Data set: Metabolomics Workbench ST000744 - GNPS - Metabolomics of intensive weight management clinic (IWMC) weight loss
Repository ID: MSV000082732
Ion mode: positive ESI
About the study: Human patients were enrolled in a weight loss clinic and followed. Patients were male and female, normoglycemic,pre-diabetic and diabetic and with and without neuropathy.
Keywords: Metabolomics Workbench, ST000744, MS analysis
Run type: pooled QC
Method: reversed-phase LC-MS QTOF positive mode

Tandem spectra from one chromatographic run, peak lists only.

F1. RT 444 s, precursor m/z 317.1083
mz,intensity
60.0851,7
98.9820,5
164.1519,6
246.2346,22
256.9628,100
258.2501,8
300.2162,16

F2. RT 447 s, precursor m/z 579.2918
mz,intensity
301.1410,100
579.2952,19

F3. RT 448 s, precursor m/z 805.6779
mz,intensity
184.0724,16
185.0762,1
622.4848,1
664.5703,1
746.4812,1
746.6033,2
747.6072,3
805.6694,100

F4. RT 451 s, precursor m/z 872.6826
mz,intensity
184.0727,16
813.5710,5
814.6303,100

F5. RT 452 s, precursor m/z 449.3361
mz,intensity
59.0628,47
162.9477,3
419.3114,22
419.8122,11
449.3379,100

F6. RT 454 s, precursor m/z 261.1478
mz,intensity
98.9762,100
99.9819,36
141.0013,5
159.0004,17
160.0362,17
201.0681,45
226.1900,27
243.1096,14

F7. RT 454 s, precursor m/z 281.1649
mz,intensity
121.0297,4
123.0330,5
149.0240,52
150.0264,72
151.0286,100
206.0908,5
207.0915,14
281.1653,19

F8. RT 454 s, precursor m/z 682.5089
mz,intensity
496.2697,8
497.2727,11
552.3310,7
553.3356,16
608.3969,6
609.3987,28
665.4597,100

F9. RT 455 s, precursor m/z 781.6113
mz,intensity
119.0269,9
389.3055,85
390.3091,100
392.2943,45
393.2965,34
598.4847,7
598.5492,7
640.5707,56
722.5554,10
763.5848,6

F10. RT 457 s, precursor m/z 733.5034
mz,intensity
71.0616,9
184.0682,10
185.0750,1
339.2830,2
340.2957,8
341.3047,3
393.2876,2
592.5409,3
673.4473,8
733.5044,100

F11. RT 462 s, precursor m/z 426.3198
mz,intensity
104.1096,2
162.9471,16
222.0179,3
240.0328,2
264.2683,13
265.2726,2
404.3163,3
417.3181,11
417.8213,2
426.3200,100

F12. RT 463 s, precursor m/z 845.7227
mz,intensity
184.0731,17
787.6669,100
845.7175,22

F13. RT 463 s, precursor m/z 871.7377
mz,intensity
184.0731,15
813.6825,100
871.7311,18

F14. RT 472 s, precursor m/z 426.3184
mz,intensity
162.9492,10
222.0230,7
262.2525,11
295.2014,4
417.3175,30
417.8024,7
426.3141,100

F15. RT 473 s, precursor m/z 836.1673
mz,intensity
652.5985,34
653.6021,50
776.5898,41
777.5940,100

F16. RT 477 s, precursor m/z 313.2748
mz,intensity
57.0721,3
71.0870,2
91.0553,22
95.0837,2
149.0229,26
205.0871,6
239.0739,1
239.2337,2
257.2439,3
313.2737,100

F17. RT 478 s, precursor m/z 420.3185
mz,intensity
162.9463,19
222.0174,3
264.2667,8
313.0067,6
325.0388,10
361.1808,3
385.3383,8
411.3094,19
411.8214,5
420.3202,100

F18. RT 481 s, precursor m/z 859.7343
mz,intensity
184.0718,15
801.6868,100

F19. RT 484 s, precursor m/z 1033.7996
mz,intensity
413.2654,30
642.5739,4
643.5256,100
1033.8005,54

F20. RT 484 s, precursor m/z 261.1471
mz,intensity
88.1139,4
98.9763,100
140.0060,24
141.0053,11
141.0170,11
142.0362,11
159.9957,23
160.0281,43
175.1147,6
201.0583,65

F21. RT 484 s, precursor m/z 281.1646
mz,intensity
149.0232,61
150.0264,77
151.0281,100
206.0890,8
207.0916,19
281.1645,22

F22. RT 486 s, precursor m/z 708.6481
mz,intensity
88.1134,95
429.2349,21
551.3348,16
602.5848,28
607.4033,17
620.5905,51
663.4398,38
667.2533,83
706.2927,18
708.6448,100

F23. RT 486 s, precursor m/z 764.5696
mz,intensity
102.1285,5
306.2776,3
361.2688,2
467.3783,6
491.3700,11
575.5012,6
579.5353,13
623.4891,2
663.4381,2
764.5771,100

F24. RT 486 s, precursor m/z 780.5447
mz,intensity
184.0741,4
264.2695,33
282.2793,3
597.4863,19
600.6060,22
602.6199,5
618.6147,6
721.4780,21
737.5520,3
780.5508,100

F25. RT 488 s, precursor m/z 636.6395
mz,intensity
59.0618,13
250.2525,7
264.2683,26
337.2764,14
339.2897,16
600.6200,7
601.5200,21
618.6153,98
619.6109,7
636.6385,100

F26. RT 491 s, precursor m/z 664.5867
mz,intensity
264.2661,27
339.2875,30
495.2613,17
496.2719,36
552.3345,30
608.3975,47
628.6022,28
629.5508,78
646.6130,97
664.5938,100

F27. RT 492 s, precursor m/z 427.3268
mz,intensity
118.9160,4
139.1272,4
162.9480,15
185.1178,9
222.0188,9
264.2679,10
295.2072,5
383.1750,13
418.3202,23
427.3259,100

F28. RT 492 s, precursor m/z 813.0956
mz,intensity
184.0734,100
265.2678,5
614.6045,4
632.6126,5
779.6042,5
787.6841,5
808.6100,5
811.0960,10

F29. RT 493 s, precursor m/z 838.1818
mz,intensity
654.6143,36
655.6169,50
778.6055,52
779.6109,100
838.1790,9

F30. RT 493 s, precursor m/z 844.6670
mz,intensity
184.0722,11
785.6039,1
786.6020,31
844.6719,100

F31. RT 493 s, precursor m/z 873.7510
mz,intensity
184.0726,14
815.6984,100
873.7508,20

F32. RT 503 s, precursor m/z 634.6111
mz,intensity
250.2542,4
262.2525,27
264.2697,12
598.5933,11
616.6004,100
634.6084,93

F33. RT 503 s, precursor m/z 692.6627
mz,intensity
59.0622,3
301.1422,25
302.1469,16
413.2666,42
414.2710,66
674.6523,7
675.6009,3
692.6664,100

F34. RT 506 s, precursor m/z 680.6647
mz,intensity
59.0632,13
439.2029,2
495.2675,7
551.3289,9
575.5040,2
604.5991,5
607.3908,14
663.4528,47
680.6651,100

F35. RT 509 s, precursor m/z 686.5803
mz,intensity
149.0226,6
167.0330,1
205.0821,2
261.1488,1
279.1600,7
385.3322,4
391.2809,20
651.5866,3
669.6074,3
686.5760,100

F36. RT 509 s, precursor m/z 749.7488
mz,intensity
88.1139,7
102.1285,37
282.2796,2
327.2283,3
630.5447,21
630.5878,2
630.6147,13
631.6143,7
732.6679,4
749.7441,100

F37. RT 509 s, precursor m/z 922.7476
mz,intensity
644.5912,100
837.6902,5

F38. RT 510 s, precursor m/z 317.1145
mz,intensity
98.9749,1
128.9526,1
235.1292,3
256.9496,2
256.9667,11
257.1555,4
258.2499,4
317.1172,100

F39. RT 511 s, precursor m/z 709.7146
mz,intensity
59.0623,2
88.1132,15
236.2360,1
604.5803,3
604.6102,6
604.6348,2
622.6075,3
622.6342,1
650.6278,1
709.7133,100

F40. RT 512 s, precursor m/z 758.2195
mz,intensity
147.0653,2
184.0733,7
221.0844,3
281.0515,14
341.0184,6
355.0721,5
415.0377,4
429.0886,8
503.1077,13
758.2236,100

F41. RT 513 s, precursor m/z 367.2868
mz,intensity
88.1130,100
89.1155,39
322.3166,5

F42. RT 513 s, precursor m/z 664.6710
mz,intensity
59.0631,9
279.2858,2
440.2076,2
495.2681,4
496.2707,9
552.3311,9
608.3937,11
629.5379,3
646.6434,12
664.6699,100

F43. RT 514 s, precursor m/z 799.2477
mz,intensity
59.0625,4
149.0237,7
184.0735,26
337.2695,4
391.2829,27
392.2839,30
636.5711,3
670.5999,3
695.5800,3
799.2505,100

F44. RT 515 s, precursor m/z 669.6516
mz,intensity
283.2853,2
300.2921,2
339.2887,2
369.3334,2
370.3333,1
624.6417,4
633.6326,6
634.5850,8
651.6507,29
669.6551,100

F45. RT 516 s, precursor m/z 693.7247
mz,intensity
88.1128,21
301.1420,25
302.1419,21
413.2670,31
414.2688,60
415.2738,48
579.5407,16
658.5874,34
676.5859,12
693.7220,100

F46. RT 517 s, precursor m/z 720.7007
mz,intensity
59.0631,4
88.1124,2
184.0724,1
369.3523,2
579.5362,12
632.6572,1
633.6376,1
644.6322,1
662.6384,1
720.6959,100

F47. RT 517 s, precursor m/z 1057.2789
mz,intensity
308.3015,4
341.0193,4
355.0685,14
371.1067,18
372.1074,4
429.0999,4
445.1231,15
603.5474,3
1040.8075,15
1057.2697,100

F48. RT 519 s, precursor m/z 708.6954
mz,intensity
59.0624,6
88.1130,3
386.3403,2
429.2429,2
430.2486,2
593.5204,1
650.6382,2
663.4655,2
691.4803,2
708.6951,100

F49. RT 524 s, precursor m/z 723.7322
mz,intensity
88.1140,10
369.3517,13
370.3588,24
495.2659,11
551.3292,12
607.3901,20
636.6155,11
663.4514,52
706.5019,27
723.7255,100

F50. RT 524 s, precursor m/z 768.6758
mz,intensity
88.1136,5
184.0754,6
310.3125,4
467.3764,14
495.3967,8
495.4267,2
579.5306,14
627.5287,9
686.4781,3
768.6725,100

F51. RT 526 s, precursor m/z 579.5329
mz,intensity
301.1417,100
579.5370,16

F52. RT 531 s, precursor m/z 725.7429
mz,intensity
88.1131,20
335.1231,7
370.3545,16
413.2574,6
542.4946,16
634.6655,17
652.6588,7
666.4780,18
708.5322,10
725.7529,100

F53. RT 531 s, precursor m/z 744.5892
mz,intensity
184.0723,4
197.0811,8
237.1174,3
311.2916,12
473.3632,2
521.4586,8
603.5415,11
685.4433,2
727.5452,3
744.5980,100

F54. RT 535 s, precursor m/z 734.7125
mz,intensity
435.3448,28
437.3594,48
439.3777,42
463.3805,24
517.4213,58
573.4867,19
601.5177,44
633.6368,16
717.5997,16
734.7155,100

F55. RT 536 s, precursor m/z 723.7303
mz,intensity
88.1122,7
495.2654,6
551.3314,6
607.3926,13
614.6441,6
632.6264,16
632.6470,14
663.4520,47
706.4969,7
723.7384,100

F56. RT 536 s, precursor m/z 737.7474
mz,intensity
59.0625,1
88.1128,16
264.2695,2
579.5384,1
632.6348,13
650.6274,2
650.6498,5
702.5712,1
735.3979,1
737.7491,100

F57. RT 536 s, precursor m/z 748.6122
mz,intensity
88.1143,2
184.0676,1
184.0748,3
341.0984,4
432.3439,7
432.3614,2
713.6389,2
730.5618,2
731.6228,1
748.6074,100

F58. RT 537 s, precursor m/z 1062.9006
mz,intensity
413.2650,11
672.6254,100
1045.8335,17
1062.8911,56

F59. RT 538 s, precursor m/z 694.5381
mz,intensity
579.5333,100
659.5895,9
694.5388,26

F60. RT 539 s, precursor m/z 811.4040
mz,intensity
184.0733,16
185.0762,2
693.3556,2
709.3763,39
794.5329,2
808.8466,2
811.4059,100
